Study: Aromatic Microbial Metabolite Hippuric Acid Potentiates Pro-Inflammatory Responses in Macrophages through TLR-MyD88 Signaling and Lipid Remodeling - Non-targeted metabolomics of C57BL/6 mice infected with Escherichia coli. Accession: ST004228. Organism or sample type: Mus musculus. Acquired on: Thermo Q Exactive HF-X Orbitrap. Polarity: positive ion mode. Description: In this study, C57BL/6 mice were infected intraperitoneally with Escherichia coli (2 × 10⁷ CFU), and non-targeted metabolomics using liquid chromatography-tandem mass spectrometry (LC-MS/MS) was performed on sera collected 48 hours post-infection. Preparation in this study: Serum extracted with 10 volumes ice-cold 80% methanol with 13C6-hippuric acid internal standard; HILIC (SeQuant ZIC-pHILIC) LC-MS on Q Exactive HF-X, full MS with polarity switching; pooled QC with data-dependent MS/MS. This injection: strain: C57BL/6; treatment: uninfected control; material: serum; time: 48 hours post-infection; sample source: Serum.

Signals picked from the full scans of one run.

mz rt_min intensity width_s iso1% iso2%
172.134 17.74 1.9e6 7 - -
144.983 17.76 1.7e6 9 - -
280.994 17.78 7.2e5 146 - -
88.076 17.80 5.3e6 41 - -
212.101 17.80 6.9e5 134 - -
176.976 17.80 3.8e5 73 - -
217.998 17.82 1.3e6 149 - -
126.055 17.87 4.2e5 188 - -
214.091 17.89 3.7e6 86 - -
212.090 17.89 6.9e5 38 - -
212.091 17.89 6.2e5 23 - -
172.134 17.91 2.0e6 22 - -
88.076 17.93 5.2e6 20 - -
59.061 17.93 1.9e6 17 - -
176.967 17.95 3.6e5 27 - -
135.102 17.99 6.3e6 14 - -
212.090 17.99 5.9e5 18 - -
61.040 18.10 1.7e6 30 - -
178.976 18.12 5.5e5 139 - -
198.954 18.16 6.8e6 45 - -
394.892 18.16 3.4e5 105 - -
195.123 18.18 4.8e5 8 - -
114.092 18.20 6.8e6 18 - -
135.102 18.20 6.2e6 15 - -
528.900 18.20 1.1e6 99 - -
149.024 18.22 7.0e6 44 - -
195.088 18.22 6.0e5 139 - -
398.876 18.22 4.1e5 119 - -
172.134 18.23 2.0e6 7 - -
122.081 18.25 6.3e6 8 - -
59.061 18.27 1.8e6 15 - -
176.976 18.27 3.5e5 66 - -
144.983 18.29 1.6e6 23 - -
172.134 18.31 1.8e6 7 - -
152.128 18.37 2.2e6 17 - -
118.087 18.39 5.6e6 18 - -
91.054 18.39 1.5e6 25 - -
59.061 18.40 1.8e6 10 - -
212.090 18.42 7.4e5 25 - -
195.123 18.42 4.5e5 16 - -
217.108 18.44 2.7e6 41 - -
374.905 18.44 3.1e5 101 - -
88.076 18.48 4.9e6 15 - -
239.139 18.48 4.7e6 118 - -
53.023 18.48 8.3e5 148 - -
53.024 18.48 6.1e5 52 - -
122.081 18.50 6.3e6 13 - -
118.087 18.50 5.5e6 8 - -
171.113 18.50 5.1e6 119 - -
61.040 18.50 1.7e6 9 - -
158.961 18.50 7.8e5 139 - -
129.091 18.50 4.1e5 182 - -
176.967 18.50 3.9e5 45 - -
114.092 18.54 6.4e6 22 - -
135.102 18.54 6.1e6 22 - -
152.129 18.54 2.2e6 13 - -
59.061 18.58 1.7e6 20 - -
88.076 18.59 5.1e6 8 - -
122.082 18.61 6.4e6 7 - -
143.040 18.61 5.8e5 109 - -
552.858 18.61 4.9e5 68 - -
212.103 18.61 4.8e5 13 - -
149.024 18.67 6.8e6 5 - -
214.100 18.71 6.0e5 142 - -
235.967 18.73 1.8e6 121 - -
119.040 18.73 7.7e5 89 - -
257.978 18.76 3.3e5 134 - -
176.968 18.78 3.6e5 19 - -
171.113 18.82 5.0e6 9 - -
376.894 18.82 6.6e5 83 - -
196.081 18.82 3.8e5 164 - -
254.949 18.82 3.4e5 112 - -
259.967 18.84 7.3e5 126 - -
149.024 18.88 7.0e6 19 - -
122.081 18.88 6.3e6 11 - -
88.076 18.88 5.1e6 17 - -
239.139 18.88 5.0e6 13 - -
212.090 18.88 6.7e5 10 - -
552.845 18.90 4.3e5 84 - -
198.954 18.92 5.2e6 24 - -
195.088 18.92 6.0e5 37 - -
212.099 18.94 1.4e6 7 - -
168.069 18.94 3.1e5 28 - -
114.092 18.97 6.2e6 10 - -
118.087 18.97 5.7e6 10 - -
88.076 18.97 4.9e6 6 - -
156.991 18.99 5.5e5 163 - -
172.134 19.01 2.9e6 6 - -
122.082 19.05 6.6e6 18 - -
114.092 19.07 6.5e6 14 - -
250.051 19.07 3.1e5 21 - -
276.931 19.13 5.1e5 28 - -
279.160 19.17 6.4e6 9 - -
294.243 19.17 6.7e5 15 - -
296.259 19.17 4.9e5 14 19 -
220.134 19.17 4.7e5 17 - -
278.212 19.17 4.5e5 14 - -
200.165 19.17 3.7e5 21 - -
242.918 19.18 6.0e5 24 - -
194.118 19.20 1.2e6 165 - -
212.090 19.22 3.5e5 20 - -
212.165 19.24 3.9e5 17 - -
279.160 19.26 6.9e6 8 17 -
276.196 19.26 6.4e6 16 17 -
109.102 19.26 3.4e6 24 7 -
91.055 19.26 2.8e6 205 - -
228.196 19.26 2.4e6 17 13 -
278.248 19.26 1.3e6 13 - -
155.107 19.26 1.2e6 29 9 -
95.086 19.26 7.0e5 29 - -
161.097 19.26 6.9e5 20 17 -
234.186 19.26 6.3e5 16 16 -
209.191 19.26 5.1e5 18 - -
298.275 19.26 4.1e5 14 - -
166.087 19.26 3.8e5 16 - -
222.149 19.26 3.7e5 15 - -
191.180 19.26 3.5e5 22 - -
298.913 19.26 3.2e5 30 - -
280.264 19.28 6.4e6 14 18 2
419.316 19.28 3.5e6 14 26 4
263.237 19.28 7.5e5 14 18 -
107.049 19.28 7.0e5 28 - -
284.295 19.28 4.5e5 14 - -
270.280 19.28 4.2e5 15 - -
383.141 19.28 4.0e5 15 38 -
441.298 19.28 3.6e5 10 - -
297.291 19.28 3.3e5 13 - -
98.060 19.28 3.2e5 16 - -
282.280 19.30 3.9e6 10 18 -
256.264 19.30 1.5e6 10 15 -
64.016 19.30 9.3e5 146 - -
168.139 19.30 8.1e5 15 10 -
200.201 19.30 6.2e5 15 - -
355.369 19.30 3.9e5 13 - -
327.079 19.30 3.9e5 14 - -
310.311 19.30 3.1e5 14 - -
114.092 19.32 7.2e6 15 - -
135.102 19.32 6.3e6 29 - -
88.076 19.32 6.1e6 20 - -
144.983 19.32 3.5e6 20 - -
128.954 19.32 1.9e6 107 - -
228.233 19.32 1.2e6 14 12 -
219.048 19.32 3.6e5 13 - -
337.260 19.34 9.8e5 17 20 -
122.097 19.34 6.7e5 17 - -
217.108 19.36 3.3e6 34 - -
236.075 19.36 3.8e5 14 - -
532.440 19.38 3.8e5 21 - -
88.076 19.39 5.9e6 7 - -
62.982 19.39 3.2e5 131 - -
135.102 19.45 6.2e6 8 - -
122.081 19.45 4.2e6 6 - -
194.085 19.47 3.9e6 12 - -
88.076 19.51 5.8e6 7 - -
147.056 19.53 5.5e5 25 - -
200.107 19.53 3.3e5 15 - -
217.107 19.59 3.3e6 8 - -
263.082 19.61 6.7e5 16 16 -
88.076 19.66 5.6e6 6 - -
194.085 19.66 3.6e6 12 - -
144.983 19.66 3.3e6 14 4 47
217.108 19.66 3.2e6 6 - -
239.139 19.68 4.3e6 5 - -
151.097 19.68 2.1e6 24 - -
135.102 19.72 7.2e6 12 - -
202.181 19.74 1.6e6 48 - -
152.128 19.78 2.6e6 87 - -
135.102 19.80 7.2e6 12 - -
85.051 19.80 3.4e5 89 - -
88.076 19.86 5.0e6 23 - -
239.139 19.86 4.3e6 10 - -
194.085 19.88 3.0e6 8 - -
104.071 19.91 6.6e6 7 - -
239.140 19.95 4.4e6 7 - -
144.983 19.99 3.1e6 5 - -
194.085 19.99 2.9e6 10 - -
135.102 20.01 7.1e6 12 - -
217.108 20.05 3.4e6 23 - -
326.379 20.16 1.2e6 24 25 -
88.076 20.18 4.1e6 7 - -
168.123 20.20 2.8e6 42 - -
194.085 20.20 2.4e6 7 - -
239.140 20.22 4.6e6 17 - -
144.983 20.22 2.7e6 13 - -
114.092 20.24 7.4e6 14 - -
151.097 20.36 5.4e6 36 - -
152.129 20.36 2.6e6 21 - -
104.071 20.38 5.3e6 12 - -
194.085 20.39 2.1e6 15 - -
239.140 20.41 5.2e6 9 - -
144.983 20.41 2.5e6 6 - -
172.134 20.41 2.4e6 57 - -
279.160 20.49 2.8e6 15 - -
152.129 20.49 2.5e6 18 - -
144.983 20.55 2.2e6 14 - -
135.102 20.57 7.2e6 9 - -
151.097 20.61 5.9e6 17 - -
168.123 20.61 3.5e6 20 - -
239.140 20.63 5.5e6 9 - -
332.332 20.64 3.9e5 33 26 -
